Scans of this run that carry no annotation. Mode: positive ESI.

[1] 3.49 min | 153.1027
121.077/8.6,123.090/15.7,124.088/7.5,128.021/14.1,135.095/11.0,140.004/4.7,141.020/10.6,153.105/100.0

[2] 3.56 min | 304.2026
148.090/10.4,155.062/9.1,165.090/8.3,193.131/10.6,204.081/9.8,208.149/9.4,252.001/9.1,261.147/22.1,276.203/10.0,304.206/100.0

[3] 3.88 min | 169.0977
81.067/9.0,85.028/13.5,93.070/9.0,128.033/11.7,141.108/8.1,151.076/10.8,154.073/9.9,162.050/10.8,169.095/100.0

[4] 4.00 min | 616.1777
243.939/10.0,482.119/9.9,483.122/11.6,497.142/43.0,498.147/47.9,499.156/19.0,557.164/87.5,558.168/27.2,559.172/11.9,616.177/100.0

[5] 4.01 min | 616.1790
481.111/7.5,482.116/8.5,483.127/9.8,497.143/25.9,498.150/37.4,499.152/11.8,557.165/53.5,558.168/17.7,614.183/8.5,616.177/100.0

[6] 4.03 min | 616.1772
468.106/5.5,482.112/5.1,483.129/5.5,497.144/22.0,498.148/34.2,499.155/9.6,557.164/46.3,558.166/16.6,614.187/6.1,616.177/100.0

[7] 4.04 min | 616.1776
481.109/4.0,482.116/6.0,483.127/6.9,497.144/20.2,498.149/28.9,499.149/8.8,557.161/41.3,558.166/13.8,614.188/6.4,616.177/100.0

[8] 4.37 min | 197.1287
85.028/6.9,113.062/6.1,124.114/6.9,141.134/6.1,152.051/9.6,154.075/10.4,169.130/11.5,171.114/7.2,179.113/9.3,197.131/100.0

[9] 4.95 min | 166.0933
84.958/39.1,120.082/97.8,123.101/10.7,124.069/29.3,124.087/100.0,125.018/12.4,138.075/10.2,147.103/13.8,154.058/11.1,156.103/9.8

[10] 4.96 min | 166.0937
82.073/10.2,84.958/36.1,104.992/9.6,120.059/9.9,120.079/41.0,124.086/66.1,131.051/9.9,138.075/9.3,152.063/8.9,166.097/100.0

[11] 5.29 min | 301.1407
102.092/8.2,157.058/17.5,177.117/11.5,187.049/8.2,225.142/16.7,233.125/8.9,234.046/9.3,245.082/19.3,259.193/9.7,301.144/100.0

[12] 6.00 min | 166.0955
107.057/8.7,120.083/64.3,121.082/23.9,124.088/100.0,125.073/11.8,138.995/5.9,139.084/6.2,142.964/8.1,149.051/5.9,166.099/73.9

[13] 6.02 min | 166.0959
84.043/12.9,84.959/15.6,103.049/15.3,120.083/64.6,124.087/55.1,125.084/12.6,125.967/12.1,125.988/11.2,149.062/11.5,166.096/100.0

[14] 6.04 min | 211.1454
80.948/3.9,86.097/8.9,98.064/4.0,105.072/4.5,115.051/4.0,125.130/4.7,154.071/3.4,156.080/3.7,185.159/4.0,211.146/100.0

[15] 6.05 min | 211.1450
86.099/13.9,98.062/4.2,138.125/7.7,144.063/4.2,166.125/8.5,168.066/4.0,168.155/7.5,181.151/6.7,194.121/4.6,211.146/100.0

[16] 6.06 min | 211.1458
86.078/4.6,86.096/21.0,87.098/4.2,98.063/15.6,114.093/4.6,150.043/4.4,166.090/4.4,183.149/12.6,185.164/5.6,211.146/100.0

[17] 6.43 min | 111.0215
78.999/7.0,87.007/8.3,88.006/29.9,88.022/14.8,96.011/22.9,97.010/100.0,98.007/37.7,106.015/50.0,107.017/22.4,109.027/9.3

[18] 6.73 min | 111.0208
83.996/9.7,87.005/11.4,88.004/23.9,89.005/8.0,97.010/100.0,98.009/9.4,99.921/4.0,100.010/4.5,101.014/10.8,106.016/62.8

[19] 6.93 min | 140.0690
96.080/13.8,98.066/8.3,114.088/5.6,121.062/8.0,123.052/4.6,125.971/4.9,130.065/6.3,140.069/100.0

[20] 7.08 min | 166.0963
81.068/6.3,84.960/7.8,120.083/48.7,123.065/9.6,123.095/9.9,124.086/100.0,125.080/19.4,139.126/9.9,149.064/8.7,166.096/65.7

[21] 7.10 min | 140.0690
82.060/8.5,96.976/7.6,97.067/7.2,98.987/9.1,121.077/4.7,140.071/100.0

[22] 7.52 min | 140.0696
90.122/5.2,97.082/4.4,98.054/8.9,116.973/9.2,122.052/10.7,124.032/9.6,140.069/100.0

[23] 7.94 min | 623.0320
243.941/38.9,245.939/59.8,246.920/44.1,247.930/38.3,331.955/45.4,455.988/35.5,475.997/33.1,540.012/89.3,558.014/32.7,623.036/100.0

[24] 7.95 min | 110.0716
88.003/14.5,92.053/19.2,97.007/51.3,106.013/11.5,110.069/100.0

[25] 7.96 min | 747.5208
81.069/10.9,195.003/15.6,339.283/6.7,575.503/100.0,576.508/37.6,577.514/12.9,578.522/6.5,603.540/21.3,604.543/9.2,744.480/10.9

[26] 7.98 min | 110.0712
88.004/18.4,92.042/10.5,93.045/7.1,97.010/11.3,106.019/14.6,110.075/100.0

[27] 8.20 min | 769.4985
195.005/88.5,198.975/6.0,575.511/9.1,576.510/7.4,577.525/13.5,578.520/10.8,766.480/11.0,766.536/14.9,767.538/9.5,769.493/100.0

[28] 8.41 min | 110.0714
89.003/6.6,92.053/6.8,97.012/24.1,101.064/6.8,106.018/6.3,110.075/100.0

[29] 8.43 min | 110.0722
87.002/9.4,88.006/7.9,97.009/18.9,106.014/14.5,108.084/11.0,110.070/100.0

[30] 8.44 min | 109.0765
93.057/5.2,97.009/9.3,97.134/7.4,109.078/100.0

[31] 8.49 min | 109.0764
87.069/13.0,98.516/8.5,109.078/100.0

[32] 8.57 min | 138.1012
110.075/8.4,122.035/11.2,138.103/100.0

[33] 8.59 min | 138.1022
78.930/3.8,96.056/10.3,97.076/7.5,109.074/11.0,120.082/10.3,121.071/8.2,138.105/100.0

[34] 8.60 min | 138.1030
84.034/9.5,97.071/10.1,110.080/16.1,122.086/8.0,138.105/100.0

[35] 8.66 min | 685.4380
83.084/4.2,135.118/5.3,243.130/4.7,547.429/8.6,547.475/60.6,547.536/3.8,548.476/22.5,549.483/5.5,665.460/4.7,685.438/100.0

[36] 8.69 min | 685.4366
81.069/2.5,95.081/3.6,107.083/3.4,237.228/2.5,547.476/37.4,548.483/10.6,549.449/3.2,549.483/4.4,665.493/3.4,685.436/100.0

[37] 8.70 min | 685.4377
81.032/1.8,83.084/1.9,177.174/1.7,280.270/1.9,439.211/2.4,547.477/30.6,548.477/7.0,664.461/1.8,665.470/1.8,685.437/100.0

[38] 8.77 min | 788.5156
105.073/5.6,122.097/8.1,124.087/52.1,167.981/9.5,327.227/9.5,441.240/10.6,463.227/5.3,506.255/8.9,786.534/19.9,788.512/100.0

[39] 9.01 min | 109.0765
106.017/4.5,109.076/100.0

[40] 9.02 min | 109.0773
88.005/8.2,109.077/100.0

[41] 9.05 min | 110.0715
88.005/8.4,106.016/5.9,108.079/9.2,110.069/100.0

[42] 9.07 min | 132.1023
86.098/100.0,87.100/7.6,95.053/7.6,132.105/51.5

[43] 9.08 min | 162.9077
91.981/50.0,107.060/100.0,122.032/43.2,146.056/52.3,147.061/59.1,147.081/63.7,161.100/45.5,162.909/36.4

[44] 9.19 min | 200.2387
126.093/6.6,144.077/4.6,164.932/6.8,172.091/9.6,182.071/4.6,183.046/4.6,200.241/100.0

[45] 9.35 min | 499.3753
80.948/3.3,166.085/3.7,271.164/9.5,273.139/6.3,273.180/100.0,274.187/12.0,479.079/3.3,496.319/8.5,496.456/3.8,499.369/61.3

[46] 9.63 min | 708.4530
167.981/8.6,185.992/8.0,273.182/6.8,387.191/11.1,409.171/9.8,415.220/12.0,437.201/11.4,452.216/8.9,480.251/8.0,708.455/100.0

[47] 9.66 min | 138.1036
80.951/7.7,121.066/9.0,138.103/100.0

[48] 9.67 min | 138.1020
78.037/9.4,95.086/9.4,98.070/4.7,111.095/9.1,121.037/5.5,121.069/6.7,138.104/100.0

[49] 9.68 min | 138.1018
81.053/6.2,108.071/7.6,121.059/7.6,122.069/5.3,123.083/7.0,138.104/100.0

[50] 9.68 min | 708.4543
124.936/10.2,167.981/12.8,176.995/5.8,185.991/7.6,387.187/8.8,409.173/5.3,415.222/5.6,453.214/5.9,706.809/5.3,708.455/100.0

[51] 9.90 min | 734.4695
124.935/4.4,167.982/15.0,185.989/10.2,301.214/4.3,413.208/13.8,415.225/5.1,435.187/8.0,478.238/6.8,593.512/5.9,734.471/100.0

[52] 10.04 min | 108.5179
78.999/11.8,86.007/8.1,87.004/100.0,88.105/9.1,91.941/10.1,93.043/7.1,93.056/10.4,96.010/43.4,98.014/41.1,100.097/11.1

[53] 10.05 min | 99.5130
87.973/4.3,88.004/19.0,89.003/15.0,89.949/3.7,93.001/4.0,94.942/3.6,96.012/17.7,96.944/3.6,97.010/100.0,98.006/15.6

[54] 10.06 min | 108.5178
78.001/13.8,86.006/13.5,87.005/83.8,95.011/6.0,96.010/100.0,97.011/19.0,98.012/3.3,106.015/5.8

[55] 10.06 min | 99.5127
74.938/4.0,78.999/5.2,87.004/12.2,88.006/39.4,88.022/8.4,89.003/11.2,90.951/5.0,96.011/25.0,97.010/100.0,98.008/24.1

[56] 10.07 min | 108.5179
77.999/10.0,86.007/13.5,87.004/100.0,95.012/6.2,96.010/82.0,97.010/13.0,98.014/5.4,105.014/7.8

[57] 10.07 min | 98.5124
77.999/6.5,81.960/5.3,87.004/68.3,88.007/15.9,89.004/4.2,90.006/5.3,91.959/5.5,95.014/8.1,96.009/95.9,97.010/100.0

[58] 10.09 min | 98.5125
77.999/6.8,87.004/100.0,88.006/6.3,90.947/3.2,96.010/93.2,97.010/17.3

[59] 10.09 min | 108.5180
77.999/9.5,86.006/5.6,87.005/100.0,95.012/7.6,96.009/63.0,105.015/8.1

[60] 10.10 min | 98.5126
78.000/4.8,87.004/100.0,88.006/5.4,95.013/3.7,96.010/70.2,97.011/9.6

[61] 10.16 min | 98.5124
78.000/8.3,86.007/3.0,87.005/100.0,90.947/5.0,96.010/86.2,97.010/5.6

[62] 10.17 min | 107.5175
86.007/100.0,87.003/37.6,88.953/5.3,89.963/5.1,95.011/63.3,96.008/9.5,97.949/5.1,99.014/5.8,100.014/6.6,104.018/9.0

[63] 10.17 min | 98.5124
77.998/9.9,86.007/3.3,87.004/100.0,96.009/74.0,97.010/4.1

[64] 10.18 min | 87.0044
84.014/48.3,87.003/100.0

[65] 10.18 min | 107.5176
86.006/100.0,87.004/40.8,88.933/8.6,93.009/4.7,95.013/51.0,96.011/32.2,97.030/6.1,99.002/5.5,104.014/16.0,105.014/14.3

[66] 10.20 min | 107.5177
77.004/4.7,78.002/13.1,86.007/100.0,87.003/40.6,90.949/3.9,94.012/9.2,95.011/66.8,95.990/4.3,96.011/10.6,106.015/6.5

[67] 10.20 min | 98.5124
77.998/7.5,86.005/3.8,87.004/100.0,90.948/4.4,96.010/96.7,97.010/7.9

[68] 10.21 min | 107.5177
76.999/10.8,78.001/21.0,82.997/9.6,86.008/84.7,87.005/60.5,88.935/8.3,95.013/100.0,95.994/11.1,96.007/28.7,97.954/11.8

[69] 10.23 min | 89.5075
77.999/7.2,86.006/3.4,87.004/100.0

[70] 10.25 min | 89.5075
77.998/10.9,86.007/4.5,87.004/100.0

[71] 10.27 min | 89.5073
77.999/7.8,86.006/3.6,87.004/100.0

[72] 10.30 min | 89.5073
78.000/10.2,86.006/3.7,87.005/100.0

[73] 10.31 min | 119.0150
76.934/10.9,89.964/15.3,90.948/22.4,96.010/100.0,97.993/13.6,111.968/13.9,112.980/26.5,113.964/43.5,114.961/11.6,119.014/10.9

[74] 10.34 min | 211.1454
86.097/12.6,98.058/9.1,129.931/9.6,168.034/9.6,168.969/8.6,169.951/11.6,181.989/8.1,183.156/9.3,186.928/10.3,211.142/100.0

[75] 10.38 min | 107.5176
75.011/16.6,77.005/19.0,86.007/77.9,87.011/25.8,88.025/38.0,94.011/22.1,95.012/100.0,96.014/53.4,97.034/14.1,105.012/14.1

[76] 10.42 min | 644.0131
173.845/12.8,197.129/12.1,370.381/16.2,389.888/11.7,398.793/13.6,492.186/10.6,500.763/10.2,560.582/11.3,583.292/10.6,644.012/100.0

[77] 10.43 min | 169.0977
90.947/10.9,102.969/10.5,115.948/10.9,127.057/15.2,132.962/13.6,140.952/10.9,146.997/14.0,154.069/12.5,163.014/12.5,169.099/100.0

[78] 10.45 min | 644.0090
136.065/13.5,314.726/13.0,315.862/18.6,337.822/13.0,372.780/14.4,381.174/15.8,443.492/13.0,481.230/13.5,526.376/18.1,644.007/100.0

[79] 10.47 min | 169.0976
87.025/10.8,90.906/11.2,98.060/24.6,109.075/10.4,124.116/10.8,137.965/15.0,140.985/13.3,150.109/14.2,154.057/13.7,169.095/100.0

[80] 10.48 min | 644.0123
252.888/11.5,290.996/11.9,346.103/16.5,370.243/13.8,409.872/20.6,422.747/20.6,431.108/14.2,571.022/12.4,616.842/17.0,644.015/100.0

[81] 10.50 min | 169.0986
113.964/8.1,122.085/9.9,126.073/6.8,126.985/8.1,136.054/7.8,139.061/7.3,142.966/8.6,145.054/10.1,151.100/7.3,169.100/100.0

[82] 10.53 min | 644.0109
205.951/11.7,240.932/16.5,319.769/12.1,423.761/9.7,432.968/10.5,474.956/10.5,485.726/10.9,506.018/12.1,594.193/12.9,644.011/100.0

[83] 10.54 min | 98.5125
77.994/12.8,87.005/96.2,90.946/9.4,96.008/100.0

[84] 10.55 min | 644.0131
202.974/14.7,287.897/16.2,345.267/22.0,404.317/14.7,420.471/16.8,508.968/16.8,513.870/18.3,523.902/15.7,539.924/16.8,644.007/100.0

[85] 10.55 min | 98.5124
78.001/7.9,79.017/3.1,86.004/7.6,87.004/78.5,87.047/12.5,90.947/7.4,96.010/100.0

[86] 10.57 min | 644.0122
155.006/11.9,252.947/10.0,337.926/12.2,356.965/10.0,357.348/10.7,527.556/10.7,546.832/12.6,577.010/11.9,583.085/14.1,644.006/100.0

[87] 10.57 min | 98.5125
78.000/5.3,86.008/9.8,87.006/72.3,96.008/100.0

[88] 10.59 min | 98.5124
78.001/14.8,85.918/7.5,87.004/100.0,89.940/9.3,96.009/58.0,97.011/14.2

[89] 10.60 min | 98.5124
78.004/23.8,82.998/7.6,87.002/100.0,87.034/4.6,87.088/9.6,87.111/12.9,88.005/4.0,88.950/7.6,96.009/66.2

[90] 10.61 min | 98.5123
78.002/30.2,87.004/100.0,88.024/10.1,95.012/7.0,96.009/56.1,96.997/13.4,97.010/10.7

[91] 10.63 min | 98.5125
87.005/100.0,90.947/5.0,96.009/93.9

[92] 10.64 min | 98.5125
75.947/4.2,77.996/8.7,86.007/8.4,87.004/100.0,96.009/58.5

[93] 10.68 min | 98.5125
77.999/39.9,79.022/15.0,81.961/11.2,87.002/80.7,88.025/12.0,96.010/100.0

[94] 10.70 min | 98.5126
77.998/14.8,79.018/11.9,87.005/100.0,88.009/13.6,90.948/9.1,96.009/73.7

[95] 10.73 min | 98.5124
81.033/10.7,87.003/100.0,88.022/4.2,96.011/76.0

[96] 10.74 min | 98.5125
77.999/9.6,86.938/10.2,87.004/100.0,88.015/8.2,90.948/7.2,95.023/14.7,95.984/9.6,96.013/20.5,96.090/10.2,97.011/7.5

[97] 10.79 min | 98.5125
78.001/13.8,86.006/3.8,87.004/100.0,88.005/5.2,88.025/3.6,90.949/6.5,96.011/76.0,97.011/5.4

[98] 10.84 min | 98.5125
80.974/9.8,87.005/100.0,96.009/86.0

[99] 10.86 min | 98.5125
77.997/13.0,86.007/33.0,87.005/100.0,90.950/10.4,96.009/88.7

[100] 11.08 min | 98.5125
87.004/100.0,90.950/6.1,96.009/70.7

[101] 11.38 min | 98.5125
78.002/7.9,87.004/83.2,88.006/6.5,90.951/5.1,96.010/100.0

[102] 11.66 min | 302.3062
85.102/7.4,106.087/8.4,107.086/7.1,203.080/7.4,242.171/7.7,245.142/7.7,251.061/3.7,284.291/5.7,300.161/8.8,302.309/100.0

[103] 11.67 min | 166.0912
103.053/10.9,120.081/100.0,121.080/6.9,124.089/69.4,125.089/7.8,132.052/4.0

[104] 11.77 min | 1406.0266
549.489/96.1,550.492/41.0,575.504/100.0,576.511/37.2,577.511/10.8,690.508/32.0,691.509/14.6,716.526/45.7,717.525/14.3,1406.021/21.2

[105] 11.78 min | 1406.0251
549.491/99.3,550.492/40.1,575.504/100.0,576.509/39.1,577.515/9.5,690.509/35.4,691.509/9.0,716.524/38.2,717.527/15.3,1406.025/19.5

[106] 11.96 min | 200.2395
89.937/4.9,132.965/7.1,153.102/7.4,156.984/3.4,159.937/11.1,182.964/4.9,183.106/7.7,200.238/100.0

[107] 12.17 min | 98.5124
78.001/8.6,84.001/11.3,87.004/100.0,88.005/5.4,88.997/6.0,96.010/44.3,97.010/22.9

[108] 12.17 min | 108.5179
78.000/7.1,79.998/6.6,82.063/4.5,86.004/8.7,87.004/100.0,88.007/19.3,93.013/8.7,95.012/10.3,96.010/28.8,98.016/12.9

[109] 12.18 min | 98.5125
78.999/6.9,82.996/6.9,87.003/100.0,96.010/80.1,97.011/68.8

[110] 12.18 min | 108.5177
77.998/31.7,87.003/100.0,89.004/13.1,90.949/30.1,95.896/9.3,96.009/76.0,97.094/9.8,97.866/14.8,98.002/20.8,106.016/14.2

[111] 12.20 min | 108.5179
77.999/22.2,86.007/17.6,87.004/100.0,89.004/9.2,93.004/9.2,95.010/18.3,96.009/70.8,98.016/41.9,106.017/9.9,107.011/11.6

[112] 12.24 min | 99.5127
75.921/7.8,77.999/8.4,78.997/7.6,83.996/5.6,87.002/25.8,87.120/7.1,88.003/61.0,96.010/42.0,97.010/100.0,98.006/7.1

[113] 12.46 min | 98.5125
87.003/100.0,87.975/9.3,88.002/11.0,90.946/10.0,93.011/13.9,96.011/72.9,97.012/35.9

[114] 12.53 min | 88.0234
75.493/100.0

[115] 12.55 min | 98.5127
77.999/11.7,86.007/7.5,87.005/100.0,90.946/3.1,95.010/3.4,96.010/79.1,97.008/5.1

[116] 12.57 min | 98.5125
77.999/5.5,86.005/4.0,87.004/98.1,95.011/4.8,96.010/100.0,97.010/4.5

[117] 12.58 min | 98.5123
77.999/5.0,87.005/100.0,90.949/6.4,96.010/82.1

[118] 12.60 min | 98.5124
86.006/4.0,87.005/98.9,88.952/3.4,96.009/100.0,97.008/4.4

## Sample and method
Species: Escherichia coli
MS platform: maXis 4G
Preparation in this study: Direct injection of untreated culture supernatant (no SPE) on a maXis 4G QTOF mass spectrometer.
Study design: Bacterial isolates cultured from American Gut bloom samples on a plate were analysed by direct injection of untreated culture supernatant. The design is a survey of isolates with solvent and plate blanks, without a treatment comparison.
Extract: untreated, no SPE
Setting: American Gut bloom isolates
Material: culture supernatant
Method: direct injection, maXis 4G
Data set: AMG Bloom Attack untreated supernatant
Tags: bloom, bacteria, cultures
Accession: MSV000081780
